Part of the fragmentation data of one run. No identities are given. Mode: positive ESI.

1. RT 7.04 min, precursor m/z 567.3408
107.0493 9%; 109.0643 5%; 121.1040 11%; 149.0978 12%; 171.0815 3%; 177.1297 5%; 183.1164 3%; 189.0931 5%; 191.1434 8%; 199.1169 4%; 211.1129 5%; 225.1326 6%; 227.1468 5%; 237.1259 4%; 253.1263 4%; 253.1591 4%; 259.1366 3%; 267.1749 6%; 277.1646 11%; 278.1614 3%; 279.1414 4%; 295.1705 73%; 296.1737 19%; 297.1479 10%; 297.1847 4%; 313.1808 100%; 314.1874 25%; 337.1876 4%; 357.1909 4%; 365.2101 24%; 366.2143 5%; 373.1986 14%; 383.2212 28%; 384.2255 8%; 401.2328 45%; 402.2360 10%

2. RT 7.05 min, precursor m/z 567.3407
107.0523 6%; 121.1015 10%; 137.0996 7%; 149.0954 10%; 173.0981 5%; 177.1301 9%; 187.1134 6%; 189.0908 9%; 191.1442 8%; 199.1103 8%; 205.0890 4%; 211.1123 4%; 225.1307 4%; 227.1439 6%; 235.1515 4%; 249.1667 6%; 267.1785 16%; 271.1328 3%; 277.1595 10%; 285.1855 6%; 295.1712 91%; 296.1747 23%; 297.1556 5%; 313.1814 100%; 314.1874 18%; 315.1828 4%; 337.1835 4%; 357.1864 3%; 365.2126 15%; 366.2160 6%; 373.2045 8%; 374.2030 3%; 383.2253 31%; 384.2253 9%; 401.2334 48%; 402.2341 12%

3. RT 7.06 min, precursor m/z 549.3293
83.0853 1%; 107.0496 28%; 108.0523 3%; 121.0991 1%; 149.0979 54%; 150.1004 6%; 159.0812 3%; 161.0974 1%; 171.1126 1%; 171.1197 1%; 177.1303 19%; 177.1554 1%; 183.1178 3%; 199.1137 2%; 207.1180 1%; 225.1257 2%; 239.1070 4%; 249.1574 2%; 249.1742 2%; 253.1281 2%; 253.1597 1%; 262.1400 1%; 265.1606 2%; 267.1722 3%; 277.1602 8%; 278.1567 1%; 295.1709 100%; 296.1723 27%; 297.1806 2%; 313.1829 24%; 314.1873 2%; 353.1730 4%; 354.1784 1%; 355.1793 1%; 461.2714 1%; 547.3027 4%

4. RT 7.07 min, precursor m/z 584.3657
107.0490 15%; 145.1041 3%; 149.0979 12%; 159.0828 5%; 161.0959 6%; 173.0976 3%; 177.1280 39%; 178.1327 5%; 183.1189 5%; 189.0932 7%; 199.1125 4%; 211.1154 4%; 225.1298 4%; 227.1449 3%; 249.1649 3%; 253.1257 5%; 253.1576 2%; 267.1743 9%; 268.1797 3%; 277.1588 11%; 278.1656 4%; 283.1731 2%; 285.1841 4%; 295.1711 100%; 296.1740 22%; 297.1703 2%; 313.1812 97%; 314.1847 19%; 337.1787 3%; 355.1936 6%; 365.2100 4%; 373.2024 35%; 374.2047 7%; 383.2209 4%; 401.2325 24%; 402.2351 6%

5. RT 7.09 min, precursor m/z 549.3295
83.0848 1%; 107.0496 23%; 108.0544 2%; 133.0674 1%; 135.0822 1%; 147.0812 1%; 149.0971 43%; 150.0995 6%; 159.0772 1%; 160.0892 2%; 177.1291 20%; 178.1328 4%; 181.1034 1%; 183.1173 4%; 187.1140 1%; 195.1220 2%; 199.1155 3%; 207.1168 1%; 225.1276 3%; 239.1100 5%; 240.1135 1%; 249.1689 1%; 253.1246 1%; 253.1628 1%; 265.1565 2%; 267.1742 4%; 277.1588 10%; 277.1896 2%; 278.1658 2%; 295.1716 100%; 296.1760 25%; 297.1776 4%; 313.1816 23%; 314.1816 3%; 547.3028 2%

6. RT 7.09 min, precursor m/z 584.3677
107.0496 17%; 121.1006 3%; 137.0964 3%; 147.0825 2%; 149.0968 9%; 159.0814 3%; 161.1003 3%; 173.0973 2%; 177.1291 39%; 178.1334 4%; 183.1185 3%; 187.1105 3%; 189.0914 8%; 199.1136 3%; 225.1302 4%; 239.1065 3%; 249.1660 3%; 253.1236 4%; 267.1746 8%; 271.1349 3%; 277.1588 15%; 285.1854 4%; 295.1712 100%; 296.1731 23%; 313.1818 93%; 314.1846 18%; 315.1886 2%; 337.1794 6%; 355.1909 9%; 365.2119 5%; 366.2147 3%; 373.2006 33%; 374.2092 6%; 383.2211 7%; 401.2330 29%; 402.2363 8%

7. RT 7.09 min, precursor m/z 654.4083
88.0759 100%; 89.0760 4%; 107.0501 2%; 121.1050 1%; 149.0954 6%; 150.1018 1%; 173.1042 1%; 177.1319 1%; 189.0980 1%; 211.1118 1%; 253.1300 1%; 267.1764 4%; 277.1705 2%; 295.1693 20%; 296.1758 3%; 297.1721 1%; 313.1781 13%; 314.1915 1%; 365.2086 3%; 373.2108 1%; 383.1436 1%; 383.2165 2%; 399.1913 1%; 401.2321 17%; 402.2397 3%; 403.2512 1%; 423.2147 2%; 589.3144 7%

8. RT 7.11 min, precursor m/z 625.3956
88.0741 39%; 102.0916 12%; 107.0501 72%; 107.0832 22%; 117.0701 10%; 123.0841 9%; 137.1004 9%; 149.1190 10%; 157.0479 9%; 162.0495 12%; 163.0862 9%; 177.1287 36%; 203.1048 12%; 215.1135 9%; 217.1387 9%; 225.1286 14%; 233.1020 10%; 253.1234 12%; 278.1675 17%; 281.1927 9%; 295.1726 100%; 313.1768 36%; 325.1774 10%; 335.1826 11%; 339.1714 32%; 356.1878 12%; 357.1902 15%; 375.2661 9%; 397.4654 9%; 401.3188 10%; 431.3986 13%; 443.2500 9%; 444.2491 14%; 445.2374 26%; 552.3737 12%; 589.4402 10%

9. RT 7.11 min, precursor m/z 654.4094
88.0753 100%; 89.0780 6%; 107.0484 3%; 107.0831 2%; 109.0674 2%; 149.0967 5%; 150.0995 1%; 161.0944 1%; 177.1282 4%; 189.0917 3%; 237.1288 1%; 239.1048 2%; 267.1701 2%; 295.1719 19%; 296.1725 5%; 298.1471 1%; 313.1804 11%; 314.1828 4%; 335.1641 1%; 365.2160 1%; 383.2173 5%; 384.1894 1%; 401.2293 17%; 402.2348 4%; 408.2367 1%; 408.2478 2%; 423.2113 3%; 445.2338 1%; 589.3065 8%; 606.2571 1%

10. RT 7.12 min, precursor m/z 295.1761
91.0544 10%; 107.0844 12%; 121.0634 8%; 121.1050 8%; 136.1106 8%; 143.0941 7%; 147.1223 13%; 150.0947 20%; 155.0949 12%; 160.0817 7%; 161.1029 16%; 167.0732 8%; 174.8808 8%; 185.0886 10%; 187.1144 13%; 197.1306 14%; 200.1162 9%; 203.1091 9%; 209.0988 9%; 211.1101 8%; 219.1220 16%; 221.0979 13%; 225.1289 100%; 227.1417 8%; 234.1090 9%; 249.1721 12%; 251.1426 11%; 253.1513 20%; 262.1436 15%; 264.1467 13%; 265.1566 21%; 266.1610 11%; 267.1732 20%; 277.1624 35%; 278.1638 15%; 290.1024 7%

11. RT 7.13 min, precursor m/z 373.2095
121.1027 2%; 137.0981 2%; 143.0879 3%; 147.0826 4%; 149.0966 2%; 159.0816 7%; 161.0980 13%; 163.1126 3%; 171.0814 3%; 173.0984 4%; 187.1138 4%; 189.0923 15%; 199.1126 5%; 201.0914 2%; 201.1291 3%; 211.1142 6%; 225.1294 4%; 227.1440 5%; 229.1230 3%; 239.1091 3%; 253.1239 8%; 253.1612 2%; 255.1382 2%; 267.1768 10%; 268.1787 3%; 271.1347 5%; 277.1595 9%; 283.1692 4%; 285.1870 7%; 295.1706 58%; 296.1739 11%; 313.1813 100%; 314.1846 20%; 315.1846 2%; 337.1833 6%; 355.1898 5%

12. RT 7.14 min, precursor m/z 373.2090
119.0853 2%; 121.1017 2%; 143.0858 3%; 147.0822 4%; 159.0814 5%; 161.0974 13%; 163.1139 4%; 171.0829 2%; 173.0967 3%; 187.1128 7%; 189.0928 15%; 199.1141 6%; 201.1307 3%; 211.1120 5%; 225.1286 5%; 227.1444 6%; 239.1090 3%; 243.1392 2%; 253.1232 7%; 253.1602 2%; 255.1396 2%; 267.1747 11%; 268.1791 3%; 271.1335 5%; 277.1597 10%; 278.1618 2%; 283.1695 4%; 285.1841 6%; 286.1892 2%; 295.1707 56%; 296.1748 11%; 313.1819 100%; 314.1841 23%; 315.1870 3%; 337.1799 5%; 355.1915 5%

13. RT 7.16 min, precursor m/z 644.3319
79.0524 2%; 107.0490 27%; 108.0510 2%; 121.0975 2%; 124.0404 26%; 145.1027 2%; 149.0977 100%; 150.1015 5%; 161.0996 2%; 163.0778 2%; 163.1142 2%; 171.1124 2%; 183.1165 2%; 199.1189 2%; 211.1151 3%; 239.1062 3%; 249.1656 4%; 253.1251 4%; 257.1158 2%; 267.1745 3%; 277.1608 56%; 277.1942 3%; 278.1638 10%; 295.1705 35%; 296.1745 5%; 313.1826 18%; 314.1837 3%; 355.1847 3%; 400.1940 3%; 418.2020 19%; 419.2033 5%; 460.2136 7%; 478.2212 5%; 584.2968 11%; 585.3077 10%; 589.3109 2%

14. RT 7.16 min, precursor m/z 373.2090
119.0874 3%; 121.1018 3%; 143.0876 2%; 147.0817 3%; 159.0828 8%; 161.0975 14%; 163.1138 4%; 171.0819 4%; 173.0977 4%; 185.0979 2%; 187.1127 5%; 189.0933 17%; 190.0945 3%; 199.1137 7%; 201.1298 5%; 211.1138 5%; 225.1302 5%; 227.1437 7%; 229.1241 3%; 239.1084 3%; 249.1657 2%; 253.1250 8%; 253.1602 3%; 255.1389 2%; 267.1767 14%; 268.1802 3%; 271.1352 5%; 277.1599 10%; 283.1717 4%; 285.1866 7%; 295.1710 54%; 296.1750 12%; 313.1818 100%; 314.1845 23%; 337.1812 4%; 355.1920 4%

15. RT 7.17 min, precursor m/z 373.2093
119.0864 2%; 121.1021 3%; 135.0805 2%; 147.0817 4%; 159.0815 7%; 161.0980 14%; 163.1145 4%; 171.0826 3%; 173.0967 3%; 185.0969 2%; 187.1132 5%; 189.0930 16%; 199.1127 7%; 201.1302 4%; 211.1151 6%; 225.1300 4%; 227.1454 6%; 239.1087 3%; 249.1664 2%; 253.1240 7%; 253.1603 2%; 255.1402 3%; 267.1761 13%; 268.1812 3%; 271.1352 4%; 277.1604 10%; 278.1638 2%; 283.1707 4%; 285.1871 7%; 295.1706 56%; 296.1740 12%; 313.1815 100%; 314.1847 23%; 315.1887 2%; 337.1807 6%; 355.1910 4%

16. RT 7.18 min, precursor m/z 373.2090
119.0859 2%; 121.1022 3%; 135.0813 2%; 143.0862 2%; 147.0819 4%; 159.0820 5%; 161.0981 10%; 163.1136 4%; 173.0984 5%; 185.0970 2%; 187.1139 4%; 189.0924 15%; 199.1139 6%; 201.1288 3%; 211.1138 5%; 225.1306 5%; 227.1087 2%; 227.1447 6%; 229.1236 2%; 237.1284 2%; 239.1075 3%; 243.1407 2%; 253.1238 7%; 267.1770 11%; 268.1809 3%; 271.1349 5%; 277.1601 10%; 283.1687 3%; 285.1867 6%; 295.1707 55%; 296.1743 11%; 313.1818 100%; 314.1852 23%; 315.1878 2%; 337.1815 5%; 355.1916 5%

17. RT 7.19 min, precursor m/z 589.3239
87.0443 3%; 107.0508 3%; 161.0971 1%; 171.0833 2%; 173.0964 1%; 173.1355 3%; 177.1301 2%; 199.1151 1%; 211.1126 1%; 217.1211 6%; 218.1279 1%; 237.1338 1%; 267.1717 2%; 277.1613 2%; 278.1634 2%; 295.1695 10%; 296.1724 4%; 297.1790 2%; 302.1266 2%; 313.1785 10%; 314.1942 2%; 317.1524 13%; 318.1562 2%; 335.1620 100%; 336.1653 26%; 337.1741 4%; 353.1724 3%; 376.2091 1%; 395.1827 83%; 395.2355 4%; 396.1869 17%; 397.1878 3%; 423.2167 23%; 424.2195 3%; 521.2888 2%; 587.2890 1%

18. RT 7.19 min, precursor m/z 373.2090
119.0860 3%; 121.1035 3%; 135.0814 3%; 143.0861 3%; 147.0818 4%; 159.0815 6%; 161.0970 13%; 163.1138 4%; 171.0812 3%; 173.0972 4%; 175.0767 2%; 187.1141 6%; 189.0931 16%; 190.0970 2%; 199.1157 6%; 201.1294 3%; 211.1142 5%; 225.1295 5%; 227.1439 7%; 239.1074 4%; 249.1655 3%; 253.1241 7%; 253.1577 3%; 255.1407 3%; 267.1754 14%; 271.1349 5%; 277.1599 11%; 283.1693 3%; 285.1869 6%; 295.1708 52%; 296.1744 11%; 313.1813 100%; 314.1846 21%; 315.1868 2%; 337.1822 4%; 355.1904 4%

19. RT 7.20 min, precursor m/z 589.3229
87.0433 4%; 107.0470 1%; 121.1022 2%; 147.0856 2%; 159.0837 1%; 173.1388 3%; 174.1371 1%; 179.1030 1%; 189.0874 1%; 217.1210 6%; 218.1261 2%; 235.1266 2%; 259.1452 3%; 259.1568 3%; 267.1764 1%; 277.1577 1%; 295.1687 11%; 296.1748 4%; 313.1815 7%; 313.2248 1%; 314.1849 2%; 317.1497 13%; 335.1632 100%; 336.1664 19%; 336.2100 2%; 337.1701 6%; 353.1788 6%; 375.2205 1%; 376.1885 1%; 395.1827 84%; 396.1869 21%; 397.1903 4%; 423.2151 29%; 424.2225 8%; 425.2140 1%; 521.2722 2%

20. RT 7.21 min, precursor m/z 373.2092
119.0855 2%; 121.1019 3%; 135.0821 2%; 143.0863 3%; 147.0827 4%; 159.0824 4%; 161.0977 14%; 163.1128 5%; 171.0811 3%; 173.0980 5%; 187.1136 5%; 189.0935 15%; 199.1140 8%; 201.1283 3%; 211.1139 6%; 225.1294 5%; 227.1453 7%; 229.1227 2%; 239.1092 3%; 243.1400 4%; 249.1653 2%; 253.1236 5%; 265.1671 2%; 267.1750 14%; 268.1807 2%; 271.1355 4%; 277.1601 11%; 283.1695 3%; 285.1867 8%; 295.1710 55%; 296.1738 12%; 313.1816 100%; 314.1841 22%; 315.1847 3%; 337.1825 4%; 355.1912 5%

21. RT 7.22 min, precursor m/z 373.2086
119.0872 2%; 121.1009 2%; 145.1035 2%; 147.0816 4%; 159.0824 5%; 161.0970 13%; 163.1133 3%; 171.0815 2%; 173.0980 3%; 185.0993 2%; 187.1137 4%; 189.0923 15%; 190.0976 2%; 199.1125 5%; 201.1299 3%; 211.1130 5%; 225.1281 6%; 227.1431 6%; 237.1299 2%; 239.1076 3%; 243.1380 2%; 253.1236 7%; 267.1756 15%; 268.1757 3%; 271.1336 4%; 277.1606 9%; 278.1608 2%; 283.1686 3%; 285.1853 8%; 295.1711 56%; 296.1732 12%; 313.1812 100%; 314.1846 27%; 315.1883 3%; 337.1808 5%; 355.1903 6%

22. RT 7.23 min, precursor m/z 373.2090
107.0865 2%; 119.0851 3%; 121.1007 3%; 133.1030 2%; 143.0866 3%; 147.0811 7%; 159.0825 6%; 161.0986 14%; 163.1140 5%; 173.0967 5%; 185.0948 2%; 187.1156 4%; 189.0921 16%; 199.1145 4%; 201.1301 4%; 211.1148 7%; 225.1304 6%; 227.1441 8%; 229.1231 3%; 239.1068 4%; 239.1802 4%; 249.1664 3%; 253.1250 10%; 253.1569 2%; 265.1631 2%; 267.1765 18%; 268.1803 3%; 271.1333 5%; 277.1602 13%; 285.1902 5%; 295.1711 57%; 296.1729 10%; 313.1812 100%; 314.1845 22%; 337.1838 5%; 355.1927 3%

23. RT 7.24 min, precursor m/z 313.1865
107.0876 18%; 123.0835 37%; 131.0875 13%; 145.1039 22%; 147.0845 13%; 149.0989 15%; 159.0823 18%; 161.1002 21%; 163.1158 27%; 171.0848 13%; 173.1018 21%; 175.0768 13%; 183.1196 15%; 187.0754 14%; 195.1154 15%; 197.0969 16%; 197.1300 19%; 199.0775 20%; 199.1179 18%; 209.1331 13%; 211.1125 17%; 212.1236 13%; 217.1235 18%; 225.1293 59%; 227.1445 18%; 229.1252 15%; 235.1107 19%; 239.1064 17%; 244.1458 14%; 249.1659 18%; 253.1230 38%; 267.1726 35%; 277.1605 15%; 295.1714 100%; 295.2111 14%; 296.1749 34%

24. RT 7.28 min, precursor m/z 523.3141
107.0494 6%; 133.0664 10%; 135.0806 3%; 147.0790 5%; 157.1002 3%; 159.0815 4%; 175.1158 7%; 177.1272 13%; 181.1038 3%; 191.1081 4%; 193.0988 6%; 195.1178 3%; 197.0990 4%; 207.1192 6%; 211.1158 7%; 229.1223 4%; 237.1337 4%; 239.1832 4%; 249.1650 6%; 251.1451 9%; 253.1590 4%; 267.1751 9%; 277.1615 7%; 285.1860 5%; 295.1703 18%; 296.1739 4%; 313.1825 67%; 314.1835 11%; 331.1895 4%; 335.1615 7%; 353.1736 65%; 353.2305 3%; 354.1760 25%; 445.2574 22%; 446.2613 6%; 521.2864 100%

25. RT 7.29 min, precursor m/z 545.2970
87.0432 8%; 88.0503 1%; 114.8547 1%; 133.0735 1%; 136.0946 1%; 147.1136 1%; 175.1599 1%; 187.1093 1%; 200.1217 1%; 202.1374 1%; 208.1361 2%; 231.0963 1%; 232.0776 1%; 268.1754 4%; 277.1514 1%; 279.1801 1%; 295.1622 4%; 296.1700 4%; 297.1734 3%; 313.1829 3%; 314.1879 2%; 331.3438 1%; 335.1639 12%; 336.1568 4%; 353.1734 100%; 353.2298 6%; 354.1758 19%; 355.1789 4%; 358.1924 6%; 359.1819 2%; 361.1640 2%; 378.1736 2%; 379.1657 12%; 380.1848 2%; 464.9118 1%; 513.2281 2%

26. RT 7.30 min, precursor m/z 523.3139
109.0999 3%; 133.0661 4%; 147.1195 3%; 159.0823 4%; 163.1144 3%; 171.0833 4%; 175.1112 9%; 177.1294 3%; 181.1056 5%; 193.0977 7%; 207.1204 3%; 209.0962 5%; 225.0972 3%; 225.1307 3%; 237.1281 4%; 239.1799 4%; 251.1439 6%; 252.1465 3%; 253.1237 3%; 265.1616 3%; 267.1740 10%; 277.1603 5%; 285.1881 3%; 295.1714 22%; 296.1747 4%; 313.1802 69%; 314.1854 18%; 331.1909 5%; 335.1632 5%; 336.1748 4%; 353.1740 59%; 354.1766 17%; 355.1759 4%; 445.2615 13%; 446.2621 4%; 521.2872 100%

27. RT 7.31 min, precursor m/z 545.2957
87.0429 5%; 88.0708 1%; 175.0962 1%; 175.1134 1%; 176.1152 1%; 185.1296 1%; 207.1247 1%; 219.1473 1%; 225.1558 1%; 231.1070 1%; 250.1675 1%; 267.1773 1%; 268.1791 1%; 295.1747 2%; 296.1745 1%; 305.1620 2%; 313.1867 1%; 315.1832 1%; 316.1964 1%; 323.1745 1%; 335.1667 6%; 336.1671 1%; 340.1843 1%; 353.1741 70%; 353.2284 2%; 354.1768 15%; 355.1786 1%; 357.1720 1%; 357.1966 1%; 358.1894 3%; 361.1547 2%; 378.1746 2%; 378.2271 1%; 379.1727 11%; 467.2422 1%; 545.2888 100%

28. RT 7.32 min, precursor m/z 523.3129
95.0884 3%; 107.0476 4%; 121.0661 4%; 133.0655 13%; 139.1121 3%; 147.1191 3%; 159.0818 4%; 175.0762 4%; 175.1137 11%; 197.1324 4%; 209.1309 5%; 211.1133 4%; 225.1295 7%; 239.1470 4%; 239.1857 4%; 249.1645 7%; 251.1468 7%; 253.1238 4%; 267.1774 9%; 268.1775 4%; 277.1599 5%; 285.1884 5%; 295.1706 33%; 296.1806 7%; 297.1743 3%; 313.1805 96%; 314.1848 24%; 331.1949 6%; 335.1624 6%; 353.1740 63%; 354.1776 21%; 445.2576 13%; 446.2657 7%; 521.2878 100%; 521.3849 4%; 523.3058 93%

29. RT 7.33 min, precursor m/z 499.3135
81.0325 3%; 81.0374 5%; 95.0515 5%; 109.0647 5%; 137.0994 4%; 139.1116 6%; 151.1152 19%; 152.1157 6%; 159.0795 6%; 163.1141 5%; 171.1253 4%; 173.0993 7%; 175.0734 4%; 193.1063 8%; 195.1183 6%; 197.0973 4%; 199.1163 4%; 211.1140 5%; 221.1337 5%; 223.1206 6%; 225.1318 8%; 239.1446 4%; 239.1848 5%; 249.1664 18%; 251.1462 14%; 253.1236 6%; 267.1764 10%; 268.1853 3%; 277.1615 11%; 285.1893 11%; 287.1680 4%; 295.1711 43%; 296.1681 8%; 313.1833 100%; 314.1840 26%; 331.1837 5%

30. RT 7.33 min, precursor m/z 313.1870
105.0708 13%; 121.0660 14%; 121.1005 19%; 123.0808 49%; 131.0857 15%; 133.1032 14%; 143.0877 16%; 161.0965 22%; 171.0820 38%; 171.1191 17%; 173.1343 16%; 175.0763 13%; 181.1028 13%; 183.1172 15%; 185.1025 18%; 187.0782 16%; 191.1122 25%; 195.1151 13%; 199.1126 26%; 203.1448 16%; 207.1184 35%; 211.1149 24%; 217.1239 13%; 220.1330 16%; 224.1261 15%; 225.1283 31%; 226.1334 16%; 239.1802 16%; 253.1231 30%; 267.1778 62%; 268.1845 13%; 271.1330 19%; 277.1618 37%; 285.1909 15%; 295.1729 100%; 296.1749 29%

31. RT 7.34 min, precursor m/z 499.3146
95.0510 4%; 123.0878 4%; 151.1121 17%; 152.1139 3%; 161.0975 9%; 163.1160 5%; 173.0916 3%; 175.0754 4%; 183.0798 5%; 193.0873 5%; 195.1140 7%; 197.0989 6%; 197.1382 4%; 207.1157 7%; 209.1262 4%; 223.1188 4%; 225.1347 7%; 227.1065 4%; 235.1506 3%; 239.1432 8%; 239.1779 5%; 249.1642 14%; 251.1458 12%; 253.1237 5%; 257.1962 5%; 265.1599 4%; 267.1790 18%; 269.1550 7%; 277.1571 11%; 285.1914 6%; 287.1695 6%; 295.1693 37%; 296.1649 6%; 313.1822 100%; 314.1843 19%; 331.1873 5%

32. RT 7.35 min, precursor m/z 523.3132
107.0498 4%; 133.0653 14%; 143.0887 3%; 147.1155 4%; 163.1151 3%; 171.1192 3%; 175.0760 4%; 175.1146 21%; 177.0925 3%; 191.1041 3%; 193.0853 5%; 197.0957 3%; 199.1118 3%; 207.1175 4%; 209.0943 5%; 211.1201 3%; 223.1162 4%; 223.1472 4%; 224.1191 3%; 225.1315 6%; 249.1649 8%; 251.1437 9%; 253.1217 6%; 267.1749 20%; 271.1690 3%; 277.1570 8%; 285.1867 7%; 295.1697 34%; 296.1732 7%; 313.1810 100%; 314.1842 26%; 331.1910 11%; 353.1721 22%; 354.1716 4%; 445.2568 5%; 521.2856 45%

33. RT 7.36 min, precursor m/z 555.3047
83.0850 9%; 107.0494 55%; 108.0523 4%; 121.0677 4%; 149.0952 3%; 177.1291 100%; 178.1320 12%; 187.1112 4%; 211.1138 4%; 215.1088 5%; 225.0957 5%; 227.1064 3%; 239.1094 6%; 249.1273 9%; 251.1449 6%; 253.1246 69%; 254.1297 13%; 255.1371 5%; 259.1344 3%; 261.1240 4%; 266.1259 3%; 267.1407 30%; 267.1763 5%; 268.1444 4%; 269.1524 4%; 270.1610 3%; 277.1242 4%; 279.1386 11%; 295.1353 5%; 295.1697 9%; 297.1498 10%; 307.1337 12%; 313.1810 14%; 325.1428 12%; 343.1528 9%; 344.1657 3%

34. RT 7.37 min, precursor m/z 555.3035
83.0849 7%; 107.0491 48%; 108.0506 5%; 121.0648 3%; 177.1287 100%; 178.1318 10%; 187.1131 3%; 203.0721 3%; 225.0935 5%; 233.1222 7%; 237.0921 3%; 249.1276 13%; 251.1463 5%; 253.1237 52%; 254.1267 16%; 255.1343 3%; 261.1288 3%; 265.1258 3%; 267.1397 37%; 268.1448 10%; 269.1533 5%; 277.1228 6%; 279.1402 14%; 280.1425 3%; 285.1489 4%; 289.1240 3%; 295.1333 7%; 295.1677 3%; 297.1483 8%; 307.1337 15%; 313.1460 5%; 313.1807 7%; 314.1831 3%; 325.1434 13%; 326.1440 3%; 343.1551 7%

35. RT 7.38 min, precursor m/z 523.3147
107.0495 3%; 109.1020 3%; 121.0651 4%; 123.0800 4%; 133.0650 20%; 147.1180 6%; 157.1014 3%; 159.0806 3%; 171.0809 3%; 173.0975 4%; 175.1144 16%; 183.1165 3%; 195.1187 3%; 197.0977 4%; 207.1181 8%; 209.0967 3%; 211.1148 3%; 223.1142 4%; 225.1267 5%; 227.1093 3%; 237.1279 3%; 239.1798 4%; 249.1630 5%; 251.1485 5%; 253.1248 5%; 267.1767 14%; 277.1581 6%; 285.1863 7%; 295.1714 35%; 296.1737 6%; 313.1804 100%; 313.2219 5%; 314.1837 17%; 331.1895 7%; 353.1659 5%; 521.2844 9%

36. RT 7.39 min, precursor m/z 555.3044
83.0848 6%; 107.0498 46%; 108.0537 4%; 121.0638 3%; 149.0961 3%; 177.1289 100%; 178.1314 13%; 203.0701 3%; 215.1101 5%; 225.0929 3%; 233.1331 4%; 239.1454 2%; 249.1276 11%; 251.1456 6%; 253.1241 53%; 254.1282 12%; 255.1355 3%; 261.1286 6%; 265.1244 5%; 267.1393 33%; 268.1410 7%; 269.1536 5%; 277.1234 6%; 279.1406 13%; 280.1425 4%; 289.1253 3%; 295.1352 8%; 295.1696 3%; 297.1504 8%; 307.1355 10%; 313.1480 6%; 313.1716 4%; 325.1446 12%; 326.1511 3%; 343.1555 8%; 361.1658 3%

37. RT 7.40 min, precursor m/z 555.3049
83.0847 9%; 107.0493 43%; 108.0537 4%; 121.0644 4%; 159.0824 2%; 177.1295 100%; 178.1313 11%; 203.1088 3%; 209.0990 2%; 225.0924 3%; 233.1314 4%; 239.1102 3%; 249.1281 11%; 251.1439 7%; 253.1241 57%; 254.1282 11%; 261.1288 5%; 265.1257 5%; 266.1287 3%; 267.1400 29%; 268.1424 7%; 269.1548 4%; 277.1227 4%; 279.1401 13%; 280.1429 3%; 285.1494 4%; 289.1244 3%; 295.1340 8%; 297.1494 10%; 307.1341 12%; 313.1453 5%; 313.1795 3%; 325.1436 13%; 326.1449 3%; 343.1532 6%; 361.1642 4%

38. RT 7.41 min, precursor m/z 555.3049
83.0851 6%; 107.0493 51%; 108.0518 3%; 121.0662 3%; 149.0993 3%; 175.1134 3%; 177.1292 100%; 178.1315 13%; 203.0730 3%; 209.0977 4%; 225.0924 4%; 233.1195 3%; 239.1451 3%; 249.1283 10%; 251.1436 6%; 253.1238 57%; 254.1274 11%; 255.1340 3%; 261.1278 6%; 265.1238 5%; 266.1286 3%; 267.1389 35%; 268.1426 8%; 269.1540 4%; 277.1252 5%; 279.1405 13%; 280.1427 3%; 285.1508 3%; 295.1332 8%; 297.1497 13%; 307.1344 11%; 308.1354 3%; 313.1459 6%; 325.1454 13%; 343.1566 7%; 361.1658 3%

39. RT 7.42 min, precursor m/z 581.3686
107.0489 61%; 108.0539 17%; 131.0484 11%; 133.0679 25%; 159.0863 12%; 171.1189 14%; 175.0804 16%; 177.1297 100%; 197.1307 12%; 203.1497 15%; 211.0972 11%; 211.1242 11%; 215.1089 11%; 215.1465 12%; 227.1097 12%; 239.1161 11%; 239.1808 23%; 261.1263 17%; 265.1448 12%; 267.1742 26%; 268.1754 18%; 277.1590 11%; 288.0942 14%; 295.1420 12%; 295.1771 66%; 296.1725 20%; 297.1505 17%; 309.1455 13%; 313.1810 83%; 314.1880 16%; 331.1882 10%; 355.1932 12%; 356.1937 12%; 357.1926 16%; 369.1414 23%; 579.2858 41%

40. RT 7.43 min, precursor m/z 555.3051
83.0849 7%; 107.0494 45%; 108.0531 4%; 177.1295 100%; 178.1327 13%; 203.0721 3%; 203.1058 2%; 215.1102 3%; 225.0950 3%; 233.1258 3%; 239.1069 3%; 239.1443 2%; 249.1299 11%; 251.1452 8%; 253.1243 54%; 254.1294 11%; 255.1367 3%; 261.1272 4%; 265.1236 4%; 266.1299 2%; 267.1394 36%; 268.1430 5%; 269.1541 4%; 277.1248 4%; 279.1406 15%; 280.1434 3%; 295.1341 8%; 297.1499 9%; 307.1344 11%; 308.1395 4%; 313.1442 5%; 313.1769 2%; 325.1442 14%; 326.1473 4%; 343.1571 6%; 361.1610 3%

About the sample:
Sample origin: Euphorbia amygdaloides
MS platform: Maxis II q-TOF
Preparation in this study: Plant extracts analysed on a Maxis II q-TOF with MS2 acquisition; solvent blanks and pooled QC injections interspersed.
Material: stem
Project: Various plant parts
Accession: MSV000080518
